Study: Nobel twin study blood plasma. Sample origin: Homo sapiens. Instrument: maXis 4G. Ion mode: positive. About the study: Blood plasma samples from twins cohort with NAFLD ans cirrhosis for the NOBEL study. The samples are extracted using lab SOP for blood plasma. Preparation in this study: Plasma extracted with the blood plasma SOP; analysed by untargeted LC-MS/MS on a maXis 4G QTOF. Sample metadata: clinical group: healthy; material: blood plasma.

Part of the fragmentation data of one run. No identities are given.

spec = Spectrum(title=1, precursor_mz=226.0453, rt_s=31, mz_array=[90.976,119.048,119.086,128.956,133.890,135.005,139.003,165.091,166.047,166.086,169.054,203.066,209.152,226.048], intensity_array=[74,74,74,114,84,74,99,121,82,262,77,104,94,999])

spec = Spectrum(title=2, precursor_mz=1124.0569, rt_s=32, mz_array=[191.053,198.861,202.131,203.054,221.061,334.151,358.119,453.940,716.607,725.751,788.034,910.807,944.000,967.593], intensity_array=[128,226,124,999,111,138,124,111,138,118,111,124,321,115])

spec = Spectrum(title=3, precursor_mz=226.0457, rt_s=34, mz_array=[86.097,95.087,97.029,119.035,120.082,131.976,135.004,141.968,142.938,166.090,170.978,174.967,190.874,226.049], intensity_array=[112,133,122,126,109,99,214,99,95,170,150,126,105,999])

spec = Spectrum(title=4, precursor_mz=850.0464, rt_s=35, mz_array=[80.947,176.063,177.069,203.058,210.051,219.009,248.921,360.970,367.951,467.988,675.981,807.996,809.008,850.040], intensity_array=[99,107,105,356,105,87,109,85,85,85,111,999,121,115])

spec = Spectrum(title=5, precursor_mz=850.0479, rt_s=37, mz_array=[227.925,232.922,245.928,267.070,299.925,339.946,411.941,543.969,675.981,794.502,808.003,808.914,809.015,850.041], intensity_array=[130,118,111,123,104,116,108,125,250,116,999,101,299,166])

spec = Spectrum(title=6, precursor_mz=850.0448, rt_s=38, mz_array=[176.057,192.035,226.037,228.910,236.967,245.934,316.148,324.926,406.876,561.004,679.958,758.643,807.999,809.001], intensity_array=[85,73,76,90,79,147,142,83,71,79,71,81,999,93])

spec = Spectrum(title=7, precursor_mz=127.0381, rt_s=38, mz_array=[81.072,82.063,84.960,86.098,90.903,110.022,127.039], intensity_array=[131,49,845,169,203,188,999])

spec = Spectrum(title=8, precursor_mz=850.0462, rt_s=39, mz_array=[96.926,155.983,178.051,203.053,219.032,227.078,245.934,368.976,562.390,654.802,675.974,808.003,809.004,850.054], intensity_array=[70,82,72,190,66,88,120,70,72,66,96,999,219,221])

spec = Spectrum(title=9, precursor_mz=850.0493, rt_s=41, mz_array=[132.997,203.052,209.936,218.975,225.931,227.929,299.925,311.034,335.094,340.009,543.969,586.799,807.999,809.027], intensity_array=[97,62,65,65,94,87,77,68,62,65,87,75,999,102])

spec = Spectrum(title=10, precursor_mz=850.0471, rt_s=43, mz_array=[135.004,172.988,228.908,244.934,267.999,286.929,359.956,429.963,675.969,676.980,743.558,808.003,809.013,850.046], intensity_array=[73,77,73,114,87,108,102,79,124,94,73,999,183,136])

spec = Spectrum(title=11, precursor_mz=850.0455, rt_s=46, mz_array=[151.983,175.120,228.914,229.921,245.940,316.138,368.984,411.938,543.958,588.885,664.072,807.999,808.994,850.039], intensity_array=[71,77,80,71,117,97,88,86,84,91,73,999,126,150])

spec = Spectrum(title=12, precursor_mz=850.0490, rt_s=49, mz_array=[164.958,167.947,175.986,182.973,203.051,235.982,236.961,252.940,258.979,317.941,655.979,675.978,808.003,808.993], intensity_array=[219,117,122,98,95,102,100,112,112,95,102,236,999,360])

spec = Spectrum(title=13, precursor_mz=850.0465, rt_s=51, mz_array=[167.938,188.068,212.913,230.207,249.929,317.932,320.861,432.940,465.813,579.956,587.990,808.006,809.021,815.971], intensity_array=[147,103,133,112,112,112,130,141,100,106,115,999,156,106])

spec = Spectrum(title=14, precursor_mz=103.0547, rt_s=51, mz_array=[84.960,103.054], intensity_array=[162,999])

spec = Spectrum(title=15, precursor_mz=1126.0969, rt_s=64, mz_array=[146.062,183.043,188.072,203.052,205.100,206.103,210.053,249.069,680.478,862.195,922.012,923.010,943.989,945.012], intensity_array=[74,65,884,118,999,90,79,96,69,77,180,90,96,101])

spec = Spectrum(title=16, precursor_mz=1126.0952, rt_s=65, mz_array=[146.061,188.069,189.078,190.077,203.053,205.098,206.108,388.990,922.033,923.017,943.932,943.991,1078.544,1114.781], intensity_array=[322,999,134,75,287,994,66,68,200,183,66,151,68,85])

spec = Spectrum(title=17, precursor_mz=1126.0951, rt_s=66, mz_array=[94.069,188.048,188.070,196.988,203.054,205.098,206.103,209.095,210.048,227.082,507.993,791.857,922.016,943.985], intensity_array=[118,156,999,101,283,960,122,197,108,96,96,101,396,209])

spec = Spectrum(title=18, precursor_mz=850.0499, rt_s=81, mz_array=[203.054,227.931,236.965,245.939,246.931,247.928,263.931,285.002,359.948,650.957,807.996,808.998,824.068,850.044], intensity_array=[48,65,47,54,50,63,48,48,48,56,999,131,53,166])

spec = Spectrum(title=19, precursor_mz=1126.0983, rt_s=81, mz_array=[144.082,146.060,188.071,202.811,203.058,205.101,249.900,299.934,369.988,438.814,922.002,943.987,1005.453,1100.066], intensity_array=[73,132,999,83,130,498,67,65,65,77,146,63,59,65])

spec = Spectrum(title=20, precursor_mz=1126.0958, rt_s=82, mz_array=[144.080,146.058,159.092,188.070,189.076,203.056,205.050,205.098,206.096,685.517,801.019,922.014,943.995,944.091], intensity_array=[117,145,101,489,179,331,103,999,152,87,80,528,106,80])

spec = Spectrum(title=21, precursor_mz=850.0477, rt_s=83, mz_array=[165.944,227.087,245.937,448.680,598.990,807.920,808.002,808.699,808.995,810.003,850.055], intensity_array=[50,52,57,40,59,51,999,43,115,67,143])

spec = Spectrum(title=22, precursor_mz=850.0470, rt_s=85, mz_array=[129.169,153.008,169.951,190.925,203.048,227.926,249.064,456.687,606.706,682.195,807.999,809.008,810.029,850.046], intensity_array=[52,55,55,79,79,131,52,66,59,68,999,236,64,72])

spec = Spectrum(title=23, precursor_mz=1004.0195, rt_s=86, mz_array=[80.948,414.011,470.879,521.029,608.985,612.958,729.834,747.349,834.544,895.899,943.864,943.990,945.003,945.076], intensity_array=[116,168,137,133,112,133,116,147,119,119,119,999,280,130])

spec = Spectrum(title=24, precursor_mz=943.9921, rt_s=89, mz_array=[202.910,203.056,268.709,325.189,475.997,492.320,673.764,677.862,724.800,753.022,760.052,808.971,844.008,943.991], intensity_array=[58,103,75,55,90,62,60,88,55,83,64,75,71,999])

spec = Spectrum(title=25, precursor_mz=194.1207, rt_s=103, mz_array=[84.958,111.122,120.045,129.976,136.949,147.003,152.938,152.999,153.053,170.974,174.993,188.075,191.161,194.119], intensity_array=[212,136,146,107,107,238,125,105,144,246,188,99,136,999])

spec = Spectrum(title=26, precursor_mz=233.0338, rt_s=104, mz_array=[84.960,85.031,125.988,130.079,145.021,149.945,162.972,183.015,188.998,193.004,197.089,205.041,211.015,223.050], intensity_array=[999,190,250,112,379,129,116,112,109,112,116,125,228,212])

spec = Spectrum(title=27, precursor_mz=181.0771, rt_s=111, mz_array=[87.947,90.948,97.969,102.969,113.966,122.061,123.081,124.048,130.964,137.084,139.967,141.960,145.017,159.970], intensity_array=[113,76,370,110,226,87,97,186,117,78,210,999,83,486])

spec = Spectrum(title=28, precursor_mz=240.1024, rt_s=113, mz_array=[84.959,113.964,128.949,141.961,147.934,157.068,157.996,173.038,184.972,185.987,196.111,198.965,205.077,240.105], intensity_array=[153,206,149,133,160,195,111,118,137,225,111,187,126,999])

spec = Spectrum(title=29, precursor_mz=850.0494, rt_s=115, mz_array=[161.028,203.056,210.921,228.913,236.963,339.951,501.003,517.057,587.115,681.214,808.003,809.007,809.996,850.039], intensity_array=[73,92,59,59,169,92,106,62,73,77,999,301,73,92])

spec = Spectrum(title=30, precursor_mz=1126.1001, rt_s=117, mz_array=[118.065,131.070,146.060,175.033,188.072,189.074,203.033,205.098,206.100,279.885,680.020,922.013,923.007,943.972], intensity_array=[81,49,191,64,999,87,47,661,110,58,48,284,48,55])

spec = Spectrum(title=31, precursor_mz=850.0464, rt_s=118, mz_array=[169.951,188.072,210.057,244.987,339.073,347.038,409.018,563.960,608.982,675.978,695.998,808.004,809.009,850.058], intensity_array=[84,100,90,86,90,96,90,86,88,156,86,999,144,172])

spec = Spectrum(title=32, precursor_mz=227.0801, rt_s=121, mz_array=[96.008,109.069,113.951,121.028,129.954,140.992,144.000,159.973,163.930,177.046,179.976,204.890,223.048,227.082], intensity_array=[165,169,135,150,229,150,139,225,143,158,173,188,139,999])

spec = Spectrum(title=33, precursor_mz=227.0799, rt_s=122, mz_array=[84.962,115.969,125.988,139.986,143.039,159.972,161.046,163.942,179.056,181.957,182.071,204.954,223.055,227.080], intensity_array=[148,185,165,158,155,282,161,320,124,161,175,131,161,999])

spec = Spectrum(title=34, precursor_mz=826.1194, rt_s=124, mz_array=[118.069,146.066,188.073,189.075,203.055,205.098,290.928,311.942,329.965,349.964,351.957,503.107,622.036,623.032], intensity_array=[67,87,425,91,96,265,58,43,52,45,46,48,999,162])

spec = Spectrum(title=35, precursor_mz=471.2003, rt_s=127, mz_array=[110.073,111.073,130.068,159.091,174.992,188.074,195.089,261.053,279.120,289.034,296.152,324.147,384.074,471.195], intensity_array=[302,208,147,208,158,172,244,201,140,165,216,579,158,999])

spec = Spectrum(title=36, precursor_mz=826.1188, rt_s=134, mz_array=[188.074,205.098,206.099,227.077,353.966,403.073,423.388,443.049,477.994,608.636,622.029,622.151,623.033,625.159], intensity_array=[143,138,111,70,52,53,52,54,89,69,999,53,71,65])

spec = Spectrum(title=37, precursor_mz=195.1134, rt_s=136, mz_array=[92.013,98.060,102.017,105.046,118.083,121.028,128.022,133.926,134.078,134.967,135.042,136.047,175.042,195.112], intensity_array=[85,60,78,60,55,234,62,58,53,67,200,58,67,999])

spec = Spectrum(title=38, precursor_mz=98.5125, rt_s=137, mz_array=[77.999,85.024,86.007,87.004,87.028,88.023,96.010], intensity_array=[151,342,151,999,127,171,330])

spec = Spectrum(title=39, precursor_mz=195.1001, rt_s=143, mz_array=[113.060,117.091,120.961,127.088,134.025,135.045,143.094,150.953,152.973,163.030,164.019,169.133,184.962,195.099], intensity_array=[142,148,135,96,119,211,109,92,115,119,132,138,142,999])

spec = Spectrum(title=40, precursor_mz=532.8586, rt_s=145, mz_array=[102.055,110.073,129.069,129.102,181.062,217.081,218.096,223.109,239.115,245.078,291.144,394.169,514.249,519.001], intensity_array=[446,522,453,492,546,999,630,400,669,860,392,407,530,461])

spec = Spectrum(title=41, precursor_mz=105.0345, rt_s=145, mz_array=[92.019,93.034,105.034], intensity_array=[109,55,999])

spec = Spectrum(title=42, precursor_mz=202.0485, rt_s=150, mz_array=[100.932,113.963,128.106,129.992,142.062,146.135,155.977,167.071,169.954,170.084,171.050,172.128,183.098,202.044], intensity_array=[167,155,159,138,201,155,138,167,142,159,289,180,146,999])

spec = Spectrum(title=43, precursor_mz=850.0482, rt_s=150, mz_array=[175.985,236.960,245.943,285.112,298.000,328.061,342.315,460.990,465.891,470.957,699.045,808.004,809.001,850.040], intensity_array=[82,114,103,84,82,80,116,80,78,95,95,999,171,184])

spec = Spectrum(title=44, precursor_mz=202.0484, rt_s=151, mz_array=[84.959,88.951,97.104,109.108,113.059,118.943,128.108,141.098,142.127,145.132,150.984,169.026,175.048,202.051], intensity_array=[107,96,99,94,91,91,96,107,228,102,126,123,118,999])

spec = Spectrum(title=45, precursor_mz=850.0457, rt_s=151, mz_array=[183.951,226.998,232.993,245.929,246.935,247.933,248.918,372.190,529.974,563.967,808.006,809.024,810.017,850.050], intensity_array=[52,58,125,47,70,47,63,46,58,72,999,47,51,160])

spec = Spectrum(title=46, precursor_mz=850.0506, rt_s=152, mz_array=[225.118,232.992,247.929,287.084,323.984,330.128,343.043,525.491,563.963,624.832,681.938,807.996,809.000,850.040], intensity_array=[109,212,94,92,96,92,94,90,101,111,96,999,125,319])

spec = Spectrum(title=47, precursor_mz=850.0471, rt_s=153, mz_array=[153.954,154.099,227.936,375.111,390.983,458.967,513.486,543.949,651.237,675.945,693.996,780.508,808.001,809.015], intensity_array=[77,97,135,75,75,84,101,110,90,106,119,82,999,97])

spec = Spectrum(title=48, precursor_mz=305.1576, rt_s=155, mz_array=[128.089,144.082,173.090,207.083,207.136,210.059,216.029,245.041,253.996,275.123,282.927,289.119,290.167,305.160], intensity_array=[109,123,172,99,102,90,116,90,118,113,109,99,111,999])

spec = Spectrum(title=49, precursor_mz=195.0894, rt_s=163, mz_array=[84.963,99.952,123.043,125.965,134.940,134.983,135.042,135.055,138.067,151.094,163.082,179.081,181.089,195.088], intensity_array=[85,137,239,77,85,85,105,88,438,111,100,131,114,999])

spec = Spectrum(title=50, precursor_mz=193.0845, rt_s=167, mz_array=[108.967,120.012,128.103,133.042,133.099,135.044,150.021,150.094,152.944,159.083,172.990,175.022,191.055,193.085], intensity_array=[165,192,203,165,165,999,318,340,170,417,165,225,335,615])

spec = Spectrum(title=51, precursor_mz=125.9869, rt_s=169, mz_array=[79.018,84.961,88.025,90.945,97.030,98.061,98.966,100.990,101.031,102.972,109.065,113.062,119.002,120.979], intensity_array=[154,999,134,97,144,107,77,104,134,322,184,117,131,121])

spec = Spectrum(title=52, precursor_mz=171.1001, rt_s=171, mz_array=[84.960,105.945,108.080,111.079,112.044,131.927,134.964,139.048,147.027,148.020,149.938,150.018,150.038,171.102], intensity_array=[134,122,119,139,99,168,105,122,134,253,102,139,250,999])

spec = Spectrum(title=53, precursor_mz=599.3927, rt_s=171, mz_array=[145.048,152.873,159.064,184.170,216.122,227.906,385.263,455.551,514.008,514.805,515.481,521.381,597.822,599.396], intensity_array=[175,105,144,175,339,108,117,122,136,136,114,103,128,999])

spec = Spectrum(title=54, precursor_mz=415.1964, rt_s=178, mz_array=[86.096,110.073,132.102,154.057,159.093,184.071,202.109,219.135,296.140,324.150,340.651,370.143,389.061,406.191], intensity_array=[845,166,999,125,136,213,128,261,146,187,187,125,131,205])

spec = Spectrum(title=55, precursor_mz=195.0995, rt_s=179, mz_array=[89.064,111.054,113.933,119.019,120.080,121.028,122.029,123.040,125.060,135.044,151.006,168.052,177.052,195.100], intensity_array=[202,208,224,292,292,656,275,275,208,999,213,247,202,701])

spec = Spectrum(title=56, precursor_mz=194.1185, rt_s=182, mz_array=[98.979,107.048,133.016,135.045,138.034,138.055,140.949,153.049,161.919,170.976,173.083,176.122,178.034,191.021], intensity_array=[559,429,580,999,354,344,354,312,429,526,559,397,322,269])

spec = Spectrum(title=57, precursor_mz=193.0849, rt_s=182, mz_array=[75.046,76.929,88.023,91.053,138.130,141.029,149.076,159.102,163.052,165.014,170.971,181.087,187.003,193.086], intensity_array=[175,126,168,161,133,165,158,147,133,140,284,133,235,999])

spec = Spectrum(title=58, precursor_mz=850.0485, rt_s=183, mz_array=[216.138,231.070,300.931,466.900,493.972,595.938,675.988,703.105,807.857,808.004,809.014,832.408,837.365,850.044], intensity_array=[89,89,95,91,101,112,91,102,117,999,132,102,82,179])

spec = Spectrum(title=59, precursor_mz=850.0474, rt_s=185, mz_array=[228.910,245.936,329.996,349.987,467.916,481.086,563.952,608.699,655.960,707.059,808.000,809.008,811.148,850.047], intensity_array=[99,99,76,76,80,78,90,107,92,97,999,233,103,151])

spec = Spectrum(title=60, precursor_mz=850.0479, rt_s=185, mz_array=[165.969,204.081,216.959,246.962,268.162,319.941,320.925,349.943,431.951,451.943,675.967,808.004,809.006,845.591], intensity_array=[41,45,46,41,43,48,72,44,54,41,61,999,136,56])

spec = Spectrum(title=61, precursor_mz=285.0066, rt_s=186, mz_array=[117.058,118.061,143.073,158.085,169.051,209.989,222.981,223.971,225.969,239.002,265.982,266.984,267.981,268.985], intensity_array=[230,60,212,115,57,55,56,187,529,57,131,126,999,117])

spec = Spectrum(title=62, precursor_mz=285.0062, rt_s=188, mz_array=[117.057,123.042,143.071,171.066,195.980,209.076,209.974,223.975,225.967,239.000,265.983,266.980,267.978,268.980], intensity_array=[145,161,179,107,105,145,100,237,301,149,155,161,999,135])

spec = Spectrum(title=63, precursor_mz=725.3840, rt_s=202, mz_array=[86.096,159.091,173.132,195.088,201.125,239.116,277.142,395.220,402.225,480.741,515.257,603.789,645.360,725.384], intensity_array=[57,95,48,42,47,47,70,46,62,87,67,49,54,999])

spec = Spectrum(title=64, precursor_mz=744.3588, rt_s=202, mz_array=[110.070,173.134,263.121,370.166,414.230,450.730,534.696,540.098,578.302,617.255,660.537,705.823,720.332,744.359], intensity_array=[491,455,455,482,437,437,473,446,517,660,517,455,437,999])

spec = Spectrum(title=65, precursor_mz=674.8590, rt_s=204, mz_array=[159.091,277.144,294.170,297.043,311.121,339.070,366.190,374.215,430.723,453.464,487.911,529.786,609.296,674.858], intensity_array=[346,286,147,206,272,161,164,164,342,150,157,251,171,999])

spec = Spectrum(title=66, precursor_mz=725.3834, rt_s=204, mz_array=[86.098,132.083,159.091,170.063,173.126,239.117,416.227,508.310,524.258,594.295,600.341,617.368,645.345,725.384], intensity_array=[173,94,238,94,84,74,93,76,83,94,91,71,97,999])

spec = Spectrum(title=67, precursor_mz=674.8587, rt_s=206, mz_array=[83.020,140.085,159.093,294.165,324.155,352.841,365.694,423.699,473.737,474.752,538.812,617.147,658.346,674.854], intensity_array=[172,155,289,144,151,155,267,169,169,148,148,162,179,999])

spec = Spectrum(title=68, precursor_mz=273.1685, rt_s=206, mz_array=[83.046,102.061,121.099,123.077,156.101,170.991,175.116,190.968,211.996,215.944,231.092,239.094,251.086,273.168], intensity_array=[59,82,72,59,62,66,72,66,57,61,57,80,82,999])

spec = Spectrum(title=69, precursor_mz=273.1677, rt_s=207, mz_array=[95.018,145.066,169.127,193.085,194.096,197.035,224.946,232.921,251.876,252.109,257.064,257.134,265.097,273.166], intensity_array=[103,81,120,129,79,83,79,81,81,105,101,96,85,999])

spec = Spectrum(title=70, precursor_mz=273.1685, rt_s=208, mz_array=[97.063,101.023,115.075,128.954,179.147,183.064,193.089,204.111,212.012,217.102,233.124,239.095,245.090,273.168], intensity_array=[111,114,123,103,144,117,105,123,105,129,103,270,126,999])

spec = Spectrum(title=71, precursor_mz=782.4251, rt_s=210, mz_array=[110.070,157.129,243.949,341.179,447.245,487.131,507.273,529.010,537.288,567.967,611.369,737.040,739.337,782.420], intensity_array=[248,261,318,274,286,286,331,401,388,267,395,261,306,999])

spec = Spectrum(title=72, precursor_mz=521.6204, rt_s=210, mz_array=[86.097,87.100,112.087,132.103,133.106,142.127,159.094,207.154,277.140,296.696,297.157,352.208,365.734,458.767], intensity_array=[999,56,77,395,74,89,288,82,58,57,64,80,86,73])

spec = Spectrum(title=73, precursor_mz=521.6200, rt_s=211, mz_array=[86.098,130.065,132.046,132.102,159.098,160.093,277.149,285.987,294.167,345.185,361.190,363.212,366.089,515.988], intensity_array=[841,139,163,999,205,109,125,154,142,109,106,118,154,130])

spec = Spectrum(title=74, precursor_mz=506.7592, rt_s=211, mz_array=[104.054,129.101,209.088,243.093,244.133,321.143,329.211,364.863,407.222,415.124,437.250,494.511,502.252,506.756], intensity_array=[625,999,338,212,405,212,201,201,224,201,201,232,232,330])

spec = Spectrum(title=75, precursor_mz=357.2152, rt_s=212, mz_array=[126.052,143.094,202.110,210.858,216.126,218.853,250.156,260.047,271.121,299.130,309.717,333.138,342.154,357.211], intensity_array=[142,256,325,162,408,131,999,145,135,138,259,166,152,505])

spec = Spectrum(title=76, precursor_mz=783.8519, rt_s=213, mz_array=[129.105,184.106,185.092,213.083,219.077,294.103,345.122,386.108,408.027,415.175,464.870,498.905,781.910,783.853], intensity_array=[561,156,180,401,151,164,233,164,246,188,229,156,156,999])

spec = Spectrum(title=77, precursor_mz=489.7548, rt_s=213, mz_array=[110.070,110.975,159.066,198.026,206.055,313.220,325.125,355.963,390.657,411.186,415.090,419.775,449.766,489.758], intensity_array=[321,202,229,280,202,284,206,234,247,252,234,408,243,999])

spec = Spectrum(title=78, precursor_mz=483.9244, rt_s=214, mz_array=[86.097,110.069,132.103,159.087,236.985,281.167,294.187,301.166,332.208,336.030,394.713,453.185,474.708,480.253], intensity_array=[999,289,714,485,197,179,193,169,162,186,165,183,162,229])

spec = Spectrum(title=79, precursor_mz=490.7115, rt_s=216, mz_array=[86.096,110.072,130.068,143.092,198.059,224.040,355.126,381.154,412.726,434.172,434.678,467.703,481.702,490.714], intensity_array=[113,233,124,45,53,51,64,58,45,139,91,50,46,999])

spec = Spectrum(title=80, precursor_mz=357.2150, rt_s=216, mz_array=[81.072,102.071,123.117,126.057,130.068,143.096,145.048,156.100,159.068,202.108,216.125,250.155,251.160,357.216], intensity_array=[63,56,490,101,68,220,58,99,71,178,426,999,66,621])

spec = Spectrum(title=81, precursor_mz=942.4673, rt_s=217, mz_array=[110.069,159.092,251.130,296.148,306.127,324.143,385.166,387.951,435.175,453.190,464.199,611.260,891.344,942.469], intensity_array=[254,386,125,307,169,458,228,96,142,204,107,103,107,999])

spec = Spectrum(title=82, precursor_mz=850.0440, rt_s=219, mz_array=[130.060,245.929,256.966,267.017,438.061,543.953,557.479,594.529,700.900,768.646,803.134,808.001,808.998,810.041], intensity_array=[76,114,88,71,69,88,83,69,80,76,71,999,213,71])

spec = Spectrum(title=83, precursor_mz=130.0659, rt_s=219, mz_array=[101.059,115.007,130.066], intensity_array=[93,41,999])

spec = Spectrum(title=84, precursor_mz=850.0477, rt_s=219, mz_array=[129.103,175.988,219.104,245.934,299.927,319.929,431.944,442.941,583.970,675.977,693.108,807.906,808.008,809.000], intensity_array=[101,158,106,110,92,89,99,76,103,94,80,78,999,288])

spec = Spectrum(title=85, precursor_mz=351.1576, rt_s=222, mz_array=[115.056,148.077,163.087,164.097,174.093,188.072,192.082,205.102,225.805,246.969,273.072,349.141,349.268,351.160], intensity_array=[130,161,173,170,186,241,152,510,142,130,142,124,130,999])

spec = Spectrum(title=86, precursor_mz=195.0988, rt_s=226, mz_array=[79.056,107.049,131.002,135.044,136.116,137.098,141.996,154.125,154.970,161.087,170.043,170.979,174.016,193.147], intensity_array=[167,217,231,221,177,177,162,999,167,182,236,266,236,344])

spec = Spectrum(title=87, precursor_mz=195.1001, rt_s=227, mz_array=[97.070,100.989,107.048,109.099,125.959,135.043,135.084,136.049,137.094,138.068,151.031,160.040,190.966,195.097], intensity_array=[202,152,188,143,161,999,157,143,148,179,251,148,166,313])

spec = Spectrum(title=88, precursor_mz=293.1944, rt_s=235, mz_array=[156.139,175.062,193.125,194.088,202.112,202.128,211.128,212.097,220.134,230.108,248.118,279.689,280.191,293.192], intensity_array=[189,114,245,360,97,109,999,529,572,974,394,380,188,119])

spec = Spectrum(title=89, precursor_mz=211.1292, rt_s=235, mz_array=[99.003,105.036,113.970,125.987,126.998,149.062,156.137,175.113,189.080,194.085,201.113,202.128,207.126,211.130], intensity_array=[165,370,194,267,501,919,629,157,176,304,238,293,523,999])

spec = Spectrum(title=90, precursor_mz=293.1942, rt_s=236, mz_array=[156.139,194.086,202.129,207.134,211.130,212.096,220.136,230.107,239.110,248.116,257.116,266.178,280.190,280.692], intensity_array=[506,135,135,94,999,324,974,553,93,278,225,86,260,94])

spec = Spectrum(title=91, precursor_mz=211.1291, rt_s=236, mz_array=[105.031,149.060,150.064,156.136,157.048,164.072,168.987,172.990,191.087,193.128,194.085,195.086,207.125,211.131], intensity_array=[329,999,177,361,210,145,171,131,158,296,177,135,164,723])
